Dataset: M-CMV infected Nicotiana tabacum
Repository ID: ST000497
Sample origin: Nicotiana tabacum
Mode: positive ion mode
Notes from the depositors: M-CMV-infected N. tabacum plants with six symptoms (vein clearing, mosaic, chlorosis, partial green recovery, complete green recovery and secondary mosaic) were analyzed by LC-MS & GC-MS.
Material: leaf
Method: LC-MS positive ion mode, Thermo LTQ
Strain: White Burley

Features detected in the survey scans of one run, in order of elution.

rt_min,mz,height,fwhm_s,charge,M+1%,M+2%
3.60,445.2,3.5e4,3,-,-,-
3.60,228.0,3.4e4,2,-,-,-
3.60,596.1,3.1e4,3,-,-,-
3.60,412.6,2.9e4,3,-,-,-
3.60,451.0,2.7e4,3,-,-,-
3.60,379.2,2.4e4,3,-,-,-
3.60,289.0,2.0e4,1,-,-,-
3.60,249.2,1.9e4,2,-,-,-
3.60,229.0,1.8e4,1,-,-,-
3.60,325.4,1.7e4,3,-,-,-
3.60,360.4,1.6e4,4,-,-,-
3.60,291.4,1.6e4,2,-,-,-
3.60,317.2,1.5e4,2,-,-,-
3.60,351.2,1.4e4,3,-,-,-
3.60,354.3,1.3e4,3,-,-,-
3.60,381.2,1.3e4,3,-,-,-
3.60,647.6,1.3e4,1,-,-,-
3.60,460.3,1.3e4,4,-,-,-
3.60,613.0,1.3e4,4,-,-,-
3.60,835.2,1.2e4,2,-,-,-
3.60,276.0,1.2e4,3,-,-,-
3.60,353.4,1.2e4,3,-,-,-
3.60,461.4,1.1e4,1,-,-,-
3.60,235.0,4.9e4,2,-,-,-
3.60,337.2,4.9e4,2,1,37,19
3.60,517.1,4.9e4,2,-,-,-
3.60,413.4,4.7e4,3,-,-,-
3.60,165.2,4.2e4,2,-,-,-
3.60,293.2,3.5e4,2,-,-,-
3.60,416.3,3.4e4,2,-,-,-
3.60,579.2,3.3e4,2,-,-,-
3.60,361.0,3.2e4,2,-,-,-
3.60,133.1,2.5e4,6,-,-,-
3.60,330.3,2.4e4,1,-,-,-
3.60,418.4,1.8e4,2,-,-,-
3.60,316.3,1.8e4,5,-,-,-
3.60,333.1,1.8e4,4,-,-,-
3.60,254.1,1.7e4,3,-,-,-
3.60,459.2,1.6e4,3,-,-,-
3.60,430.7,1.6e4,3,-,-,-
3.60,427.3,1.5e4,3,-,-,-
3.60,599.7,1.4e4,3,-,-,-
3.60,684.2,1.3e4,2,-,-,-
3.60,456.4,1.3e4,2,-,-,-
3.60,682.4,1.2e4,3,-,-,-
3.60,359.4,1.2e4,2,-,-,-
3.60,375.4,1.1e4,3,-,-,-
3.60,463.2,1.1e4,4,-,-,-
3.60,365.4,1.1e4,3,-,-,-
3.60,586.4,1.1e4,3,-,-,-
3.60,510.5,1.0e4,8,1,52,-
3.60,548.1,9.4e3,2,-,-,-
3.60,906.7,9.3e3,3,-,-,-
3.60,387.3,9.2e3,2,-,-,-
3.61,414.3,3.9e4,2,-,-,-
3.61,611.1,3.7e4,4,-,-,-
3.61,331.4,2.8e4,3,-,-,-
3.61,597.2,2.7e4,3,1,40,-
3.61,340.4,2.3e4,2,-,-,-
3.61,459.5,2.2e4,4,-,-,-
3.61,487.5,2.0e4,2,-,-,-
3.61,593.2,1.9e4,3,-,-,-
3.61,240.2,1.9e4,2,-,-,-
3.61,226.1,1.7e4,4,-,-,-
3.61,453.3,1.6e4,3,-,-,-
3.61,603.3,1.5e4,4,-,-,-
3.61,618.3,1.4e4,3,-,-,-
3.61,467.3,1.4e4,3,-,-,-
3.61,329.1,1.3e4,5,-,-,-
3.61,267.1,1.3e4,5,-,-,-
3.61,601.5,1.2e4,2,-,-,-
3.61,342.8,1.1e4,2,-,-,-
3.61,619.4,1.1e4,5,-,-,-
3.61,887.1,1.1e4,1,-,-,-
3.61,373.4,1.0e4,2,-,-,-
3.61,512.2,1.0e4,3,-,-,-
3.61,312.2,9.8e3,3,-,-,-
3.61,297.4,9.4e3,3,-,-,-
3.61,390.0,9.1e3,2,-,-,-
3.62,448.9,3.7e4,3,-,-,-
3.62,405.1,2.3e4,3,-,-,-
3.62,178.2,1.8e4,3,-,-,-
3.62,103.1,1.8e4,35,-,-,-
3.62,444.1,1.7e4,5,-,-,-
3.62,481.4,1.3e4,5,-,-,-
3.62,616.1,1.3e4,2,-,-,-
3.62,332.2,1.2e4,4,-,-,-
3.62,341.4,1.2e4,4,-,-,-
3.62,404.2,1.1e4,2,-,-,-
3.62,284.1,1.1e4,3,-,-,-
3.62,455.3,9.4e3,2,-,-,-
3.62,696.6,9.2e3,6,1,50,-
3.62,286.5,1.8e4,6,-,-,-
3.62,357.3,1.8e4,4,-,-,-
3.62,140.1,1.7e4,3,-,-,-
3.62,298.1,1.7e4,3,-,-,-
3.62,482.2,1.2e4,4,-,-,-
3.63,357.4,3.2e4,2,-,-,-
3.63,863.5,2.0e4,2,1,34,-
3.63,335.1,1.4e4,2,-,-,-
3.63,380.3,1.3e4,6,-,-,-
3.64,700.3,5.6e4,2,1,50,18
3.64,105.2,3.1e4,3,-,-,-
3.64,699.6,1.6e4,2,-,-,-
3.64,260.2,1.1e4,2,-,-,-
3.64,100.0,9.8e3,27,-,-,-
3.64,225.2,2.7e4,2,-,-,-
3.64,343.3,1.5e4,2,-,-,-
3.64,722.6,1.2e4,2,-,-,-
3.64,294.2,1.1e4,3,-,-,-
3.65,415.1,3.9e4,2,-,-,-
3.65,242.1,1.5e4,4,-,-,-
3.65,222.1,1.2e4,5,-,-,-
3.65,711.5,1.0e4,2,-,-,-
3.65,330.5,1.0e4,2,-,-,-
3.66,327.3,2.5e4,2,-,-,-
3.66,139.1,1.6e4,84,-,-,-
3.66,119.0,1.4e4,33,-,-,-
3.66,158.2,1.1e4,37,-,-,-
3.66,300.2,1.4e4,3,-,-,-
3.67,750.4,1.5e4,2,1,47,-
3.67,334.3,1.2e4,5,-,-,-
3.68,218.2,4.9e4,2,-,-,-
3.68,164.1,4.2e4,74,-,-,-
3.68,406.1,2.2e4,2,-,-,-
3.68,839.4,1.9e4,3,-,-,-
3.68,541.3,1.8e4,3,1,33,-
3.68,749.6,9.4e3,3,-,-,-
3.69,208.2,2.3e4,2,-,-,-
3.69,411.3,2.2e4,2,-,-,-
3.69,478.5,1.5e4,2,-,-,-
3.69,390.4,1.2e4,9,-,-,-
3.69,455.6,1.1e4,8,-,-,-
3.69,308.4,9.5e3,5,-,-,-
3.69,378.2,2.2e4,2,-,-,-
3.69,686.4,1.8e4,4,1,44,-
3.69,388.3,1.5e4,6,-,-,-
3.69,415.4,1.2e4,3,-,-,-
3.70,379.3,2.9e4,2,-,-,-
3.70,162.1,2.0e4,4,-,-,-
3.70,472.3,9.6e3,6,-,-,-
3.71,145.1,2.2e4,9,-,-,-
3.71,115.1,1.8e4,61,-,-,-
3.72,659.3,1.0e4,4,-,-,-
3.72,92.3,1.6e4,4,-,-,-
3.73,350.4,1.7e4,2,-,-,-
3.75,370.4,3.8e4,4,-,-,-
3.75,209.2,3.5e4,3,-,-,-
3.75,521.5,3.1e4,2,-,-,-
3.75,360.2,1.6e4,3,-,-,-
3.75,365.4,1.6e4,2,-,-,-
3.75,762.9,1.4e4,4,-,-,-
3.75,545.5,1.3e4,1,-,-,-
3.75,262.3,1.2e4,2,-,-,-
3.75,544.5,1.2e4,2,-,-,-
3.75,455.2,1.1e4,4,-,-,-
3.75,349.3,1.0e4,8,-,-,-
3.75,388.0,1.5e4,6,-,-,-
3.76,271.9,2.4e4,8,-,-,-
3.76,401.3,2.2e4,2,-,-,-
3.76,348.3,1.6e4,3,-,-,-
3.77,285.2,2.7e4,3,-,-,-
3.77,270.3,2.1e4,3,-,-,-
3.77,821.3,1.8e4,2,-,-,-
3.77,176.1,1.3e4,7,-,-,-
3.77,247.2,1.1e4,2,-,-,-
3.77,462.2,1.1e4,15,-,-,-
3.77,442.3,9.1e3,4,-,-,-
3.78,861.6,1.7e4,4,1,81,-
3.78,294.1,1.5e4,4,-,-,-
3.78,331.2,1.3e4,3,-,-,-
3.78,492.5,2.5e4,2,-,-,-
3.78,493.5,2.1e4,2,1,41,27
3.78,269.3,1.3e4,4,-,-,-
3.78,345.3,1.0e4,3,-,-,-
3.79,451.4,1.9e4,2,-,-,-
3.79,363.3,1.1e4,4,-,-,-
3.79,457.5,1.0e4,2,1,49,-
3.80,147.1,1.8e4,59,-,-,-
3.80,362.3,1.4e4,2,-,-,-
3.81,225.2,3.3e4,3,-,-,-
3.81,619.2,1.7e4,2,1,31,-
3.81,489.6,9.9e3,3,-,-,-
3.82,315.4,1.8e4,3,-,-,-
3.82,284.6,1.0e4,2,-,-,-
3.83,167.0,4.5e4,3,-,-,-
3.83,299.0,4.3e4,2,-,-,-
3.83,172.1,3.5e4,3,-,-,-
3.83,300.0,1.9e4,3,-,-,-
3.83,283.3,1.4e4,3,-,-,-
3.83,926.3,9.1e3,3,-,-,-
3.83,149.1,3.5e4,3,-,-,-
3.83,107.0,1.4e4,22,-,-,-
3.84,251.3,1.7e4,2,-,-,-
3.85,116.0,3.7e4,61,-,-,-
3.85,241.2,1.7e4,4,-,-,-
3.85,956.5,1.2e4,4,1,67,-
3.85,346.3,1.1e4,3,-,-,-
3.85,273.2,1.1e4,3,-,-,-
3.85,272.2,1.0e4,11,-,-,-
3.85,610.2,1.0e4,6,-,-,-
3.86,378.2,3.8e4,2,1,39,22
3.86,377.1,2.5e4,2,-,-,-
3.86,361.3,2.4e4,2,-,-,-
3.86,258.2,2.2e4,3,-,-,-
3.86,376.0,2.1e4,3,-,-,-
3.86,382.4,1.7e4,2,-,-,-
3.86,360.3,1.6e4,2,-,-,-
3.86,345.3,1.5e4,2,-,-,-
3.86,263.2,1.5e4,4,-,-,-
3.86,383.4,1.4e4,3,-,-,-
3.86,359.3,1.3e4,2,-,-,-
3.86,406.3,1.1e4,2,-,-,-
3.86,381.3,1.0e4,4,-,-,-
3.86,319.1,4.3e4,2,1,25,-
3.86,259.2,3.2e4,2,1,28,-
3.86,223.2,1.5e4,20,-,-,-
3.86,387.5,1.1e4,4,-,-,-
3.86,538.4,9.8e3,3,-,-,-
3.86,341.3,9.7e3,3,-,-,-
3.87,389.4,3.7e4,2,-,-,-
3.87,390.5,2.0e4,3,-,-,-
3.88,186.1,3.0e4,60,-,-,-
3.88,445.3,2.3e4,2,-,-,-
3.88,388.3,1.5e4,4,-,-,-
3.88,393.3,1.5e4,4,-,-,-
3.88,414.4,1.2e4,8,-,-,-
3.88,335.2,1.0e4,4,-,-,-
3.89,397.4,1.7e4,2,-,-,-
3.89,843.4,1.6e4,3,1,57,-
3.89,316.2,1.5e4,3,-,-,-
3.90,823.2,4.1e4,2,1,47,17
3.90,303.5,2.1e4,8,-,-,-
3.90,340.2,1.4e4,2,-,-,-
3.90,845.5,1.3e4,2,1,47,-
3.90,313.3,1.2e4,4,-,-,-
3.90,842.4,1.1e4,1,-,-,-
3.90,415.4,1.0e4,4,-,-,-
3.90,501.2,9.3e3,4,-,-,-
3.91,475.3,1.5e4,2,-,-,-
3.91,329.4,1.0e4,5,-,-,-
3.91,510.4,9.8e3,3,-,-,-
3.92,476.4,4.2e4,2,-,-,-
3.92,477.5,4.0e4,2,1,51,-
3.92,250.1,1.4e4,2,-,-,-
3.92,171.2,5.5e4,2,-,-,-
3.92,233.2,4.9e4,2,-,-,-
3.92,193.2,1.8e4,3,-,-,-
3.92,468.3,1.2e4,3,-,-,-
3.92,293.3,1.1e4,3,-,-,-
3.93,467.5,2.0e4,3,-,-,-
3.93,405.2,1.2e4,3,-,-,-
3.94,319.1,5.2e4,2,-,-,-
3.94,341.3,1.8e4,2,-,-,-
3.94,519.4,1.7e4,4,-,-,-
3.95,362.2,2.4e4,3,-,-,-
3.95,363.3,1.5e4,3,1,39,-
3.95,969.1,9.7e3,4,-,-,-
3.95,451.2,1.8e4,3,-,-,-
3.95,357.4,1.7e4,2,-,-,-
3.95,316.3,1.5e4,2,-,-,-
3.95,351.2,1.2e4,3,-,-,-
3.95,367.3,1.0e4,3,-,-,-
3.95,334.3,9.7e3,3,-,-,-
3.95,352.2,9.7e3,3,-,-,-
3.96,211.2,5.3e4,2,-,-,-
3.96,356.3,2.8e4,2,-,-,-
3.96,355.3,2.8e4,2,-,-,-
3.96,189.1,2.6e4,3,-,-,-
3.96,238.3,2.2e4,4,-,-,-
3.96,333.3,1.7e4,2,-,-,-
3.96,473.2,1.3e4,6,-,-,-
3.96,339.3,9.8e3,3,-,-,-
3.97,310.3,1.1e4,4,-,-,-
3.98,489.6,1.7e4,2,-,-,-
3.98,296.1,1.4e4,6,-,-,-
3.98,218.1,2.9e4,3,-,-,-
3.98,85.0,1.9e4,73,-,-,-
3.98,219.2,1.7e4,5,-,-,-
3.99,303.4,4.8e4,1,-,-,-
3.99,320.1,3.1e4,2,-,-,-
3.99,604.1,2.8e4,3,1,34,29
3.99,603.1,2.3e4,3,-,-,-
3.99,404.3,1.2e4,4,-,-,-
3.99,387.4,1.0e4,2,-,-,-
3.99,520.1,9.1e3,2,-,-,-
4.00,624.4,3.1e4,3,-,-,-
4.00,323.4,2.1e4,3,-,-,-
4.00,299.3,1.8e4,3,-,-,-
4.00,318.3,1.7e4,6,-,-,-
4.00,603.6,1.7e4,3,-,-,-
4.00,604.5,1.5e4,4,-,-,-
4.00,322.2,1.1e4,5,-,-,-
4.00,386.4,1.0e4,3,-,-,-
4.00,402.3,9.9e3,4,-,-,-
4.00,401.2,9.5e3,3,-,-,-
4.00,262.2,1.1e4,3,-,-,-
4.01,227.2,5.6e4,3,-,-,-
4.01,173.1,4.4e4,3,-,-,-
4.01,222.1,3.6e4,3,-,-,-
4.01,264.2,3.4e4,2,1,31,-
4.01,242.1,1.6e4,3,-,-,-
4.01,822.3,1.1e4,4,-,-,-
4.01,389.4,9.4e3,5,-,-,-
4.02,806.3,1.9e4,2,1,33,-
4.02,221.3,1.4e4,4,-,-,-
4.02,511.4,1.1e4,3,-,-,-
4.02,361.3,1.0e4,3,-,-,-
4.02,408.3,9.5e3,7,-,-,-
4.02,452.3,9.2e3,8,-,-,-
4.03,225.2,3.5e4,2,-,-,-
4.03,282.2,3.2e4,2,-,-,-
4.03,247.2,2.5e4,2,-,-,-
4.03,454.4,2.3e4,9,-,-,-
4.03,840.2,1.8e4,2,-,-,-
4.03,366.2,1.7e4,2,-,-,-
4.03,839.3,1.5e4,3,-,-,-
4.03,381.4,1.2e4,3,-,-,-
4.03,341.4,1.2e4,5,-,-,-
4.03,224.2,3.2e4,3,-,-,-
4.03,346.3,3.0e4,2,-,-,-
4.03,246.2,2.2e4,3,-,-,-
4.03,422.4,1.6e4,3,-,-,-
4.03,245.2,1.1e4,4,-,-,-
4.04,308.2,2.5e4,3,-,-,-
4.04,418.5,2.5e4,2,1,29,-
4.04,313.3,1.2e4,3,-,-,-
4.05,230.1,1.4e4,4,-,-,-
4.05,523.4,9.8e3,4,-,-,-
4.05,458.4,9.4e3,3,-,-,-
4.06,481.5,4.8e4,2,1,39,-
4.06,373.4,2.8e4,2,-,-,-
4.06,413.4,2.7e4,4,1,38,-
4.06,368.3,1.3e4,3,-,-,-
4.06,805.4,3.6e4,2,1,48,-
4.06,548.3,3.4e4,2,1,53,23
4.06,700.2,3.4e4,2,1,41,-
4.06,519.4,2.1e4,2,-,-,-
4.06,867.5,1.9e4,2,1,58,-
4.06,876.3,1.8e4,3,-,-,-
4.06,879.4,1.6e4,2,1,44,-
4.06,292.3,1.3e4,9,-,-,-
4.06,531.3,1.2e4,3,-,-,-
4.06,553.5,1.2e4,3,-,-,-
4.06,699.6,1.1e4,3,-,-,-
4.06,605.1,9.8e3,2,-,-,-
4.06,369.4,9.7e3,4,-,-,-
4.06,841.9,9.4e3,1,-,-,-
4.07,340.4,4.3e4,2,-,-,-
4.09,308.1,3.6e4,2,-,-,-
4.09,392.3,2.0e4,4,-,-,-
4.09,294.4,1.9e4,3,-,-,-
4.09,411.5,9.8e3,3,-,-,-
4.09,316.2,9.7e3,6,-,-,-
4.09,805.0,1.8e4,3,-,-,-
4.09,981.4,1.5e4,3,-,-,-
4.09,313.2,1.3e4,2,-,-,-
4.09,365.4,9.9e3,2,-,-,-
4.10,221.1,9.2e3,4,-,-,-
4.11,235.1,3.3e4,4,-,-,-
4.11,343.3,9.5e3,4,-,-,-
4.11,487.3,9.2e3,3,-,-,-
4.12,244.1,3.3e4,2,-,-,-
4.12,242.1,2.6e4,4,-,-,-
4.12,268.1,2.3e4,2,-,-,-
4.12,249.2,1.7e4,2,-,-,-
4.12,485.3,1.6e4,2,-,-,-
4.12,269.2,1.6e4,3,-,-,-
4.12,536.2,1.3e4,11,-,-,-
4.12,354.2,1.2e4,3,-,-,-
4.12,874.4,1.1e4,2,-,-,-
4.12,273.2,1.1e4,2,-,-,-
4.12,274.2,1.1e4,2,-,-,-
4.12,865.5,1.1e4,4,-,-,-
4.12,537.1,1.0e4,2,-,-,-
4.12,80.2,1.0e4,6,-,-,-
4.12,359.4,9.7e3,5,-,-,-
4.12,546.6,9.1e3,4,-,-,-
4.13,838.4,2.2e4,4,-,-,-
4.13,290.3,1.0e4,3,-,-,-
4.13,243.2,9.3e3,4,-,-,-
4.13,298.3,1.1e4,3,-,-,-
4.14,191.1,5.0e4,2,-,-,-
4.14,192.1,1.5e4,7,-,-,-
4.14,86.4,2.9e4,16,-,-,-
4.14,374.3,2.6e4,2,-,-,-
4.15,251.3,1.3e4,3,-,-,-
4.16,593.2,2.5e4,2,-,-,-
4.17,585.4,9.3e3,5,1,54,-
4.17,525.5,4.3e4,2,1,38,-
4.17,305.2,4.0e4,3,1,34,-
4.17,575.4,1.7e4,2,-,-,-
4.17,584.4,1.0e4,5,-,-,-
4.18,969.2,4.1e4,2,1,41,-
4.18,805.1,4.0e4,2,1,59,-
4.18,216.2,3.3e4,2,-,-,-
4.18,389.3,2.9e4,2,-,-,-
4.18,294.2,2.2e4,2,-,-,-
4.18,752.1,2.1e4,3,1,63,-
4.18,101.0,1.6e4,27,-,-,-
